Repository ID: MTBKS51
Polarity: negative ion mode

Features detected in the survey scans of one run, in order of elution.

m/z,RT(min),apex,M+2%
191.936,17.97,2.1e1,-
642.646,17.98,6.2e1,-
718.632,17.98,4.8e1,-
567.711,17.98,2.9e1,-
934.503,17.98,2.1e1,-
100.956,17.98,2.0e1,-
747.586,17.98,1.9e1,-
694.590,17.98,1.8e1,-
568.715,17.99,6.5e1,-
685.636,17.99,4.7e1,-
697.605,17.99,4.1e1,-
772.593,17.99,3.6e1,-
482.770,17.99,3.1e1,-
753.570,17.99,2.5e1,-
522.732,17.99,2.4e1,-
484.778,17.99,2.0e1,-
387.794,17.99,1.3e1,-
379.794,18.00,5.4e1,-
566.718,18.00,5.3e1,-
538.724,18.00,3.1e1,-
162.934,18.00,2.2e1,-
817.585,18.00,2.2e1,-
408.792,18.00,5.2e1,-
492.723,18.00,4.4e1,-
435.727,18.00,4.2e1,-
515.698,18.00,2.5e1,-
215.867,18.00,1.9e1,-
835.569,18.00,1.8e1,-
496.721,18.01,6.0e1,-
673.649,18.01,4.3e1,-
685.647,18.01,4.2e1,-
636.658,18.01,2.6e1,-
145.881,18.01,2.0e1,-
831.577,18.01,1.6e1,-
599.721,18.02,3.2e1,-
564.672,18.02,2.8e1,-
305.871,18.02,2.7e1,-
641.655,18.02,2.5e1,-
188.940,18.02,2.1e1,-
330.809,18.02,1.7e1,-
552.733,18.02,1.7e1,-
424.792,18.03,6.5e1,-
216.875,18.03,2.2e1,-
457.764,18.03,2.1e1,-
130.896,18.03,1.8e1,-
596.665,18.03,1.6e1,-
387.802,18.03,1.3e1,-
572.724,18.04,3.5e1,-
171.878,18.04,2.1e1,-
756.577,18.04,2.1e1,-
443.762,18.04,1.7e1,-
754.577,18.04,1.4e1,-
178.982,18.04,1.2e1,-
526.717,18.05,3.6e1,-
655.647,18.05,2.5e1,-
278.860,18.05,1.9e1,-
944.454,18.05,1.2e1,-
492.732,18.05,3.4e1,-
586.715,18.05,2.4e1,-
554.716,18.06,4.3e1,-
617.692,18.06,1.9e1,-
673.639,18.07,3.6e1,-
480.722,18.07,2.9e1,-
172.875,18.07,1.9e1,-
105.940,18.07,1.5e1,-
642.649,18.08,3.9e1,-
761.613,18.08,3.5e1,-
116.928,18.08,2.0e1,-
743.563,18.08,1.9e1,-
129.888,18.09,2.1e1,-
722.590,18.09,1.6e1,-
340.854,18.09,8.1e0,-
101.946,18.10,2.0e1,-
146.888,18.10,1.8e1,-
526.726,18.10,1.8e1,-
150.918,18.10,1.5e1,-
100.957,18.10,1.2e1,-
512.731,18.11,1.7e1,-
190.875,18.11,1.2e1,-
773.570,18.11,1.2e1,-
629.609,18.11,6.1e0,-
352.861,18.11,6.2e1,-
435.723,18.11,2.8e1,-
116.932,18.11,2.3e1,-
377.814,18.11,2.0e1,-
672.660,18.11,1.6e1,-
118.946,18.11,1.2e1,-
172.880,18.11,1.1e1,-
755.574,18.12,2.2e1,-
673.632,18.12,2.0e1,-
350.857,18.12,1.5e1,-
188.939,18.12,1.5e1,-
215.876,18.12,1.2e1,-
496.721,18.13,4.2e1,-
732.624,18.13,1.4e1,-
784.570,18.13,1.1e1,-
421.798,18.14,2.0e1,-
144.946,18.14,1.2e1,-
512.714,18.15,2.4e1,-
364.804,18.16,3.9e1,-
117.934,18.16,1.5e1,-
171.883,18.16,1.4e1,-
433.728,18.16,1.3e1,-
183.015,18.16,1.2e1,-
543.688,18.16,1.0e1,-
137.012,18.16,5.4e1,-
363.807,18.16,2.2e1,-
456.754,18.16,2.0e1,-
494.709,18.16,1.8e1,-
334.799,18.17,3.4e1,-
264.883,18.17,1.2e1,-
710.634,18.17,1.0e1,-
229.028,18.17,7.2e0,-
408.787,18.18,2.6e1,-
508.733,18.18,1.6e1,-
451.795,18.18,1.2e1,-
291.812,18.18,1.0e1,-
368.768,18.18,7.1e0,-
674.635,18.18,7.1e0,-
671.651,18.19,2.7e1,-
703.626,18.19,2.0e1,-
219.875,18.19,1.5e1,-
376.804,18.19,1.4e1,-
706.579,18.19,9.1e0,-
547.683,18.19,6.4e0,-
585.661,18.19,6.1e0,-
453.795,18.20,4.6e1,-
152.900,18.20,2.8e1,-
605.666,18.20,2.0e1,-
100.935,18.20,1.6e1,-
414.750,18.20,1.4e1,-
421.802,18.20,1.4e1,-
130.892,18.20,1.3e1,-
137.009,18.21,4.6e1,-
335.804,18.21,1.8e1,-
129.880,18.21,1.6e1,-
571.697,18.21,1.1e1,-
186.879,18.21,1.0e1,-
569.718,18.21,8.8e0,-
290.804,18.21,1.9e1,-
510.751,18.21,1.4e1,-
467.777,18.21,1.3e1,-
260.867,18.21,1.3e1,-
639.650,18.21,1.0e1,-
481.732,18.21,9.9e0,-
418.802,18.21,9.1e0,-
103.925,18.22,2.0e1,-
183.021,18.22,1.6e1,-
482.797,18.22,1.3e1,-
540.710,18.22,8.1e0,-
646.650,18.22,8.1e0,-
486.673,18.22,5.9e0,-
463.738,18.23,1.0e1,-
206.919,18.23,6.1e0,-
117.936,18.24,1.1e1,-
557.702,18.24,9.1e0,-
132.871,18.24,5.1e0,-
298.820,18.25,1.0e1,-
297.839,18.25,5.1e0,-
525.724,18.26,2.1e1,-
379.788,18.26,1.6e1,-
128.935,18.26,7.1e0,-
174.885,18.27,3.0e1,-
652.652,18.27,9.1e0,-
129.885,18.27,1.3e1,-
145.937,18.28,2.2e1,-
162.983,18.28,1.2e1,-
362.803,18.28,1.0e1,-
714.646,18.28,6.2e0,-
730.578,18.28,6.1e0,-
263.870,18.29,5.6e1,-
303.872,18.29,7.2e0,-
117.943,18.29,5.1e0,-
459.740,18.30,1.3e1,-
261.876,18.30,1.0e1,-
142.949,18.30,8.1e0,-
392.784,18.30,8.1e0,-
514.714,18.30,6.1e0,-
554.714,18.31,1.8e1,-
424.799,18.31,1.7e1,-
278.855,18.31,9.8e0,-
218.875,18.32,4.3e1,-
130.897,18.32,1.0e1,-
612.697,18.32,9.1e0,-
259.874,18.32,6.1e0,-
152.903,18.32,2.6e1,-
150.918,18.32,1.5e1,-
625.655,18.32,8.1e0,-
567.719,18.32,6.1e0,-
178.852,18.32,5.1e0,-
103.923,18.33,2.2e1,-
615.724,18.33,1.6e1,-
171.882,18.33,1.1e1,-
497.720,18.33,6.1e0,-
173.875,18.34,5.0e1,-
294.848,18.34,1.1e1,-
498.725,18.34,6.1e0,-
352.856,18.35,3.0e1,-
425.781,18.35,5.1e0,-
338.872,18.36,6.1e0,-
162.935,18.36,5.1e0,-
165.910,18.36,5.1e0,-
307.861,18.37,4.2e1,-
334.796,18.37,2.0e1,-
146.886,18.37,1.2e1,-
262.867,18.38,3.6e1,-
375.778,18.38,6.1e0,-
162.898,18.38,1.5e1,-
453.787,18.40,1.9e1,-
164.898,18.40,1.1e1,-
128.938,18.41,6.1e0,-
336.858,18.42,1.8e1,-
334.786,18.43,1.7e1,-
134.986,18.43,1.0e1,-
151.930,18.43,5.1e0,-
541.721,18.43,1.4e1,-
117.937,18.43,1.1e1,-
469.781,18.44,2.0e1,-
116.934,18.44,1.9e1,-
424.780,18.45,1.8e1,-
144.943,18.45,9.6e0,-
100.936,18.45,8.4e0,-
162.936,18.45,6.1e0,-
130.898,18.46,5.9e0,-
262.865,18.47,2.6e1,-
352.861,18.47,2.5e1,-
129.887,18.47,1.3e1,-
305.858,18.47,7.1e0,-
100.954,18.49,7.1e0,-
365.800,18.49,6.1e0,-
611.745,18.49,5.1e0,-
453.786,18.49,1.5e1,-
103.919,18.49,1.4e1,-
294.822,18.49,7.1e0,-
206.975,18.50,2.1e1,-
118.996,18.50,1.1e1,-
156.900,18.50,8.0e0,-
186.883,18.50,6.1e0,-
134.988,18.51,1.3e1,-
566.735,18.51,6.1e0,-
174.965,18.51,6.1e0,-
576.705,18.51,5.1e0,-
671.646,18.52,9.1e0,-
570.729,18.54,1.5e1,-
379.788,18.54,1.2e1,-
128.933,18.54,6.1e0,-
183.015,18.55,1.8e1,-
100.938,18.55,9.7e0,-
270.876,18.55,8.1e0,-
508.756,18.55,7.5e0,-
451.787,18.55,6.1e0,-
134.991,18.56,1.6e1,-
105.937,18.57,7.1e0,-
136.909,18.57,5.1e0,-
159.897,18.58,1.6e1,-
101.946,18.58,8.1e0,-
144.952,18.58,7.5e0,-
234.915,18.59,9.1e0,-
218.872,18.60,1.8e1,-
146.898,18.60,7.1e0,-
206.981,18.60,2.3e1,-
469.791,18.60,1.8e1,-
352.846,18.60,1.5e1,-
162.989,18.61,1.4e1,-
541.717,18.61,6.1e0,-
156.898,18.62,8.1e0,-
340.847,18.62,6.2e0,-
152.898,18.63,2.1e1,-
421.792,18.63,6.1e0,-
469.798,18.65,1.0e1,-
129.887,18.65,9.4e0,-
180.899,18.65,8.0e0,-
105.941,18.65,7.1e0,-
160.894,18.65,1.4e1,-
116.931,18.66,1.7e1,-
103.922,18.67,1.4e1,-
194.912,18.67,6.1e0,-
143.904,18.67,5.1e0,-
148.908,18.67,5.1e0,-
420.781,18.69,8.4e0,-
136.917,18.69,6.1e0,-
156.895,18.70,1.2e1,-
174.882,18.71,2.2e1,-
160.898,18.71,1.3e1,-
118.994,18.71,8.1e0,-
117.937,18.71,5.1e0,-
218.873,18.71,1.7e1,-
262.867,18.72,2.7e1,-
134.988,18.72,1.5e1,-
352.852,18.72,1.2e1,-
105.938,18.72,8.1e0,-
190.929,18.73,2.8e1,-
152.901,18.73,1.9e1,-
164.902,18.74,1.2e1,-
190.877,18.74,1.0e1,-
165.911,18.74,9.4e0,-
430.808,18.74,6.3e0,-
364.811,18.75,6.1e0,-
180.908,18.75,6.1e0,-
136.912,18.76,7.1e0,-
162.986,18.77,1.6e1,-
196.880,18.77,5.4e0,-
162.896,18.78,2.0e1,-
178.979,18.78,1.6e1,-
570.738,18.79,9.1e0,-
134.994,18.80,1.5e1,-
115.923,18.81,7.8e0,-
453.790,18.81,7.1e0,-
164.897,18.82,9.5e0,-
190.933,18.82,3.3e1,-
217.862,18.82,2.2e1,-
218.872,18.83,1.2e1,-
118.999,18.83,6.1e0,-
152.899,18.84,1.5e1,-
347.829,18.85,8.0e0,-
145.939,18.86,1.4e1,-
146.945,18.87,2.5e1,-
118.994,18.87,1.3e1,-
190.930,18.88,3.2e1,-
136.912,18.88,6.1e0,-
178.979,18.91,1.5e1,-
146.940,18.93,2.9e1,-
217.870,18.93,1.9e1,-
206.976,18.94,2.2e1,-
145.935,18.94,1.5e1,-
158.895,18.94,7.7e0,-
303.861,18.94,6.1e0,-
115.926,18.94,5.1e0,-
263.873,18.95,1.8e1,-
172.879,18.95,6.1e0,-
134.991,18.96,1.5e1,-
128.932,18.96,8.1e0,-
161.902,18.97,1.1e1,-
150.920,18.98,1.2e1,-
134.867,18.98,5.1e0,-
164.902,18.99,1.1e1,-
180.905,18.99,5.1e0,-
145.939,19.02,1.2e1,-
129.886,19.02,5.1e0,-
118.997,19.03,1.2e1,-
190.879,19.03,5.4e0,-
183.020,19.04,1.6e1,-
152.905,19.04,1.5e1,-
160.895,19.04,1.4e1,-
173.878,19.05,2.3e1,-
217.866,19.06,2.3e1,-
174.888,19.06,1.0e1,-
101.943,19.06,1.0e1,-
103.922,19.07,2.1e1,-
294.841,19.07,6.1e0,-
146.941,19.12,2.6e1,-
103.925,19.13,1.5e1,-
180.970,19.14,6.1e0,-
183.016,19.15,2.1e1,-
150.922,19.15,1.1e1,-
156.891,19.15,1.0e1,-
146.890,19.15,7.1e0,-
190.876,19.17,5.4e0,-
263.873,19.18,1.6e1,-
158.898,19.19,9.1e0,-
100.937,19.21,7.8e0,-
105.936,19.21,7.0e0,-
162.988,19.22,1.8e1,-
218.877,19.22,1.6e1,-
147.896,19.22,5.1e0,-
174.890,19.23,9.5e0,-
101.943,19.24,7.1e0,-
119.002,19.26,6.1e0,-
146.892,19.26,6.1e0,-
171.880,19.26,5.1e0,-
190.936,19.27,1.9e1,-
263.868,19.27,1.4e1,-
162.900,19.28,1.7e1,-
262.864,19.31,1.4e1,-
118.995,19.32,1.2e1,-
178.977,19.32,1.0e1,-
164.901,19.32,8.1e0,-
469.788,19.33,1.2e1,-
178.982,19.33,1.1e1,-
150.924,19.33,5.1e0,-
137.012,19.34,5.3e1,-
206.981,19.34,2.7e1,-
162.986,19.34,2.2e1,-
105.938,19.34,8.1e0,-
137.013,19.37,4.1e1,-
190.887,19.38,6.1e0,-
156.899,19.41,1.1e1,-
159.899,19.41,1.0e1,-
146.946,19.42,1.9e1,-
145.937,19.42,1.5e1,-
